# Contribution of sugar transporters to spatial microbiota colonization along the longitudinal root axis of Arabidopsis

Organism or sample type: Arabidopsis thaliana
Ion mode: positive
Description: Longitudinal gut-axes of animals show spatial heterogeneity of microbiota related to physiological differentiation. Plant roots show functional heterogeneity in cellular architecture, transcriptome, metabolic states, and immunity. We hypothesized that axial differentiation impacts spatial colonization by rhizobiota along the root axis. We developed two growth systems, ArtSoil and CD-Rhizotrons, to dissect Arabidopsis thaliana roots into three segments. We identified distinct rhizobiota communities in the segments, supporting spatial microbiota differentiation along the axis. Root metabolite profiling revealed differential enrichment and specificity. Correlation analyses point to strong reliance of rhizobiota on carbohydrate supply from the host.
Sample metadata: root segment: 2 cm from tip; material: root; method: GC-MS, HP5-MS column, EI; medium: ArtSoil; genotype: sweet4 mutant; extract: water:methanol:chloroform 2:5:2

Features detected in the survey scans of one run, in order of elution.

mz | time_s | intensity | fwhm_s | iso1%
155.0 | 525 | 5.7e3 | 2 | -
171.0 | 525 | 4.3e3 | 2 | -
163.0 | 525 | 1.9e3 | 2 | 18
198.1 | 526 | 1.7e3 | 1 | -
211.1 | 527 | 5.4e3 | 2 | 19
68.0 | 527 | 2.6e3 | 2 | -
236.0 | 527 | 1.8e3 | 2 | 22
265.0 | 527 | 1.6e3 | 2 | -
112.1 | 527 | 1.9e3 | 2 | -
252.0 | 527 | 1.8e3 | 2 | -
183.0 | 528 | 1.3e4 | 2 | -
341.0 | 528 | 2.6e3 | 1 | 36
429.0 | 528 | 1.6e3 | 2 | 46
231.1 | 529 | 6.3e3 | 1 | 23
136.0 | 530 | 1.4e4 | 2 | 14
106.0 | 530 | 8.8e3 | 2 | -
195.0 | 530 | 2.1e3 | 1 | -
173.0 | 531 | 1.5e3 | 2 | -
221.0 | 532 | 1.6e3 | 2 | -
132.0 | 532 | 5.0e3 | 2 | -
129.0 | 532 | 2.4e3 | 2 | -
233.1 | 532 | 1.7e3 | 3 | -
117.1 | 532 | 1.4e4 | 2 | -
130.0 | 532 | 1.3e4 | 2 | -
219.1 | 532 | 1.2e4 | 1 | -
146.1 | 532 | 6.8e3 | 2 | -
100.1 | 532 | 6.0e3 | 3 | -
220.1 | 532 | 3.8e3 | 1 | -
118.0 | 532 | 2.5e3 | 2 | -
114.0 | 532 | 1.8e3 | 1 | -
260.1 | 532 | 1.7e3 | 2 | -
80.9 | 532 | 1.6e3 | 2 | -
101.0 | 532 | 1.9e3 | 4 | -
128.0 | 532 | 1.9e3 | 4 | -
170.0 | 532 | 1.5e3 | 2 | -
116.0 | 534 | 2.1e3 | 4 | -
115.0 | 534 | 6.8e3 | 2 | -
232.1 | 534 | 5.2e3 | 3 | -
216.0 | 534 | 3.7e3 | 2 | -
66.9 | 534 | 1.7e3 | 10 | -
